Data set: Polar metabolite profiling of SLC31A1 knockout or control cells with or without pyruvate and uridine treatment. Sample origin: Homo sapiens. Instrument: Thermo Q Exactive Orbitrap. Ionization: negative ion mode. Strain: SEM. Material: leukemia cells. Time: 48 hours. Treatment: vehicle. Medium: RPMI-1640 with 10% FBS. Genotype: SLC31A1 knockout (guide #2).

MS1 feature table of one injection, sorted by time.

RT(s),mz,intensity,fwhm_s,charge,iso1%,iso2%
335,186.957,6.4e5,21,-,-,-
335,147.020,6.2e5,10,-,-,-
335,153.946,6.2e5,12,-,-,-
335,199.022,5.4e5,6,-,-,-
336,88.107,4.6e5,9,-,-,-
336,78.906,4.2e5,15,-,-,-
336,76.748,4.1e5,7,-,-,-
338,124.987,1.1e6,12,-,-,-
338,759.974,8.6e5,9,-,-,-
338,214.995,7.0e5,41,-,-,-
339,394.745,9.4e5,8,-,-,-
339,257.867,9.8e5,11,-,-,-
339,255.233,8.5e5,24,-,-,-
339,258.025,6.6e5,5,-,-,-
339,215.988,6.2e5,9,-,-,-
340,273.962,2.9e5,13,-,-,-
341,180.988,7.8e5,10,-,-,-
341,228.951,7.6e5,10,-,-,-
341,230.009,4.6e5,13,-,-,-
342,394.750,1.1e6,7,-,-,-
342,87.996,7.0e5,9,-,-,-
343,260.013,2.9e5,6,-,-,-
344,222.982,1.2e6,35,-,-,-
344,85.030,1.1e6,26,-,-,-
344,156.002,7.1e5,12,-,-,-
344,197.977,4.3e5,7,-,-,-
345,399.961,3.6e5,6,-,-,-
345,394.762,1.3e6,12,-,-,-
345,258.095,1.2e6,6,-,-,-
345,152.985,1.0e6,9,-,-,-
345,149.998,8.9e5,31,-,-,-
345,71.014,6.8e5,12,-,-,-
347,759.975,1.1e6,10,1,57,-
347,102.020,1.1e6,28,-,-,-
347,277.996,9.6e5,21,-,-,-
347,259.971,6.1e5,6,-,-,-
347,197.481,5.8e5,6,-,-,-
347,175.486,5.2e5,9,-,-,-
347,234.985,3.3e5,6,-,-,-
348,145.014,1.3e6,41,-,-,-
348,87.009,7.6e5,12,-,-,-
348,189.992,5.5e5,9,-,-,-
348,458.909,3.8e5,4,-,-,-
349,257.945,7.7e5,13,-,-,-
350,587.995,3.2e5,9,-,-,-
351,391.034,1.3e6,6,-,-,-
351,258.026,6.0e5,13,-,-,-
351,415.010,5.0e5,15,-,-,-
351,258.089,1.3e6,21,-,-,-
351,352.981,6.5e5,21,-,-,-
351,83.014,6.3e5,21,-,-,-
352,258.018,6.9e5,6,-,-,-
353,395.168,1.2e6,13,-,-,-
353,184.023,7.0e5,9,-,-,-
353,139.985,7.0e5,26,-,-,-
353,217.021,5.6e5,6,-,-,-
354,586.993,1.4e6,22,-,-,-
354,154.996,1.3e6,7,-,-,-
354,128.035,8.6e5,53,-,-,-
354,198.002,8.2e5,7,-,-,-
354,111.994,5.9e5,18,-,-,-
354,135.030,4.8e5,7,-,-,-
354,228.997,3.0e5,9,-,-,-
354,277.009,2.4e5,6,-,-,-
355,106.996,1.2e6,9,-,-,-
355,228.951,5.9e5,13,-,-,-
355,167.988,5.7e5,13,-,-,-
355,353.975,4.7e5,18,-,-,-
357,225.997,6.4e5,29,-,-,-
357,212.018,6.1e5,13,-,-,-
357,618.958,3.4e5,6,-,-,-
358,186.957,5.8e5,7,-,-,-
358,234.985,4.0e5,10,-,-,-
360,391.034,3.4e5,10,-,-,-
360,87.997,8.2e5,10,-,-,-
360,179.996,6.8e5,15,-,-,-
360,257.937,6.0e5,16,-,-,-
360,88.106,3.8e5,13,-,-,-
360,78.906,3.4e5,10,-,-,-
360,351.011,3.0e5,16,-,-,-
361,153.946,3.9e5,12,-,-,-
363,134.007,7.1e5,41,-,-,-
363,306.845,3.4e5,5,-,-,-
364,258.092,1.3e6,9,-,-,-
364,123.994,1.1e6,16,-,-,-
364,152.985,1.0e6,10,-,-,-
364,154.996,9.4e5,12,-,-,-
364,594.979,4.2e5,22,-,-,-
364,244.008,2.5e5,6,-,-,-
365,394.882,1.0e6,11,-,-,-
365,394.747,1.0e6,8,-,-,-
365,338.958,9.3e5,22,-,-,-
365,287.041,3.5e5,9,-,-,-
365,229.961,3.0e5,10,-,-,-
366,458.909,8.4e5,12,-,-,-
366,307.129,3.8e5,15,-,-,-
366,306.836,2.7e5,7,-,-,-
367,257.875,8.1e5,12,-,-,-
367,174.002,5.4e5,9,-,-,-
367,197.977,4.8e5,18,-,-,-
367,184.023,4.2e5,7,-,-,-
367,429.936,3.8e5,10,-,-,-
367,395.763,3.6e5,6,-,-,-
369,98.994,2.9e5,6,-,-,-
370,822.914,1.1e6,25,-,-,-
370,257.866,4.9e5,8,-,-,-
370,135.030,4.3e5,7,-,-,-
370,88.107,4.3e5,12,-,-,-
370,154.048,4.0e5,12,-,-,-
372,306.967,1.0e6,7,-,-,-
372,106.996,1.0e6,6,-,-,-
372,283.264,4.6e5,8,-,-,-
372,200.013,3.9e5,10,-,-,-
372,625.951,2.8e5,4,-,-,-
373,154.996,8.5e5,10,-,-,-
373,156.996,3.8e5,12,-,-,-
374,394.767,1.1e6,6,-,-,-
374,618.959,2.2e5,6,-,-,-
375,147.020,3.2e5,6,-,-,-
376,310.977,2.7e5,7,-,-,-
377,399.961,3.4e5,13,-,-,-
378,258.000,1.2e6,9,-,-,-
378,108.003,6.1e5,6,-,-,-
378,88.107,4.1e5,7,-,-,-
378,75.009,2.9e5,6,-,-,-
378,395.760,2.7e5,9,-,-,-
379,395.036,1.4e6,4,-,-,-
379,201.021,4.9e5,12,-,-,-
381,152.985,1.1e6,9,-,-,-
381,232.993,5.2e5,13,-,-,-
382,395.185,9.1e5,9,-,-,-
382,258.097,5.0e5,4,-,-,-
383,258.089,1.1e6,16,-,-,-
383,156.001,5.6e5,22,-,-,-
383,257.937,4.0e5,9,-,-,-
383,395.756,3.6e5,7,-,-,-
385,94.996,8.2e5,9,-,-,-
385,154.015,6.7e5,15,-,-,-
385,164.018,5.7e5,16,-,-,-
385,202.987,5.3e5,18,-,-,-
385,169.996,4.6e5,12,-,-,-
385,244.008,4.1e5,6,-,-,-
385,306.843,4.1e5,34,-,-,-
385,283.264,3.7e5,10,-,-,-
386,307.023,6.8e5,15,-,-,-
386,154.996,9.4e5,10,-,-,-
386,416.947,7.5e5,37,-,-,-
386,229.016,6.3e5,19,-,-,-
386,352.982,5.1e5,12,-,-,-
386,154.048,4.7e5,39,-,-,-
388,257.872,1.1e6,19,-,-,-
388,87.996,1.1e6,6,-,-,-
388,152.985,9.0e5,6,-,-,-
388,111.994,5.1e5,6,-,-,-
388,85.029,4.0e5,9,-,-,-
388,258.025,2.9e5,7,-,-,-
389,197.992,5.1e5,6,-,-,-
391,307.128,3.7e5,19,-,-,-
392,395.051,1.1e6,46,-,-,-
392,399.970,2.3e5,7,-,-,-
392,243.990,5.2e5,6,-,-,-
392,153.946,4.1e5,36,-,-,-
392,335.016,3.0e5,21,-,-,-
394,108.003,5.5e5,10,-,-,-
394,98.994,3.3e5,18,-,-,-
395,257.960,6.3e5,13,-,-,-
395,396.178,3.7e5,15,-,-,-
395,152.985,1.2e6,21,-,-,-
395,258.092,1.1e6,5,-,-,-
395,123.986,8.2e5,6,-,-,-
395,257.875,8.2e5,6,-,-,-
395,257.867,4.4e5,3,-,-,-
395,395.761,3.4e5,15,-,-,-
395,232.993,2.8e5,4,-,-,-
397,154.996,9.0e5,13,-,-,-
397,760.969,3.7e5,7,-,-,-
398,350.954,1.7e5,6,-,-,-
398,814.923,4.5e5,9,-,-,-
400,396.909,3.2e5,7,-,-,-
400,106.996,6.2e5,15,-,-,-
400,351.011,3.3e5,9,-,-,-
401,396.022,6.1e5,15,-,-,-
401,395.015,6.5e5,10,-,-,-
401,813.926,5.8e5,22,-,-,-
401,257.868,3.2e5,9,-,-,-
403,153.992,1.0e6,12,-,-,-
404,394.870,4.6e5,10,-,-,-
404,198.015,4.2e5,9,-,-,-
405,394.882,6.7e5,5,-,-,-
406,584.977,4.3e5,12,-,-,-
406,156.996,3.4e5,6,-,-,-
406,378.970,1.9e5,14,-,-,-
407,212.984,2.5e5,9,-,-,-
407,157.124,2.0e5,6,-,-,-
408,394.743,4.2e5,13,-,-,-
408,625.952,2.0e5,10,-,-,-
409,200.998,3.0e5,19,-,-,-
409,372.958,1.9e5,7,-,-,-
409,280.104,1.7e5,16,-,-,-
410,118.030,1.8e5,64,-,-,-
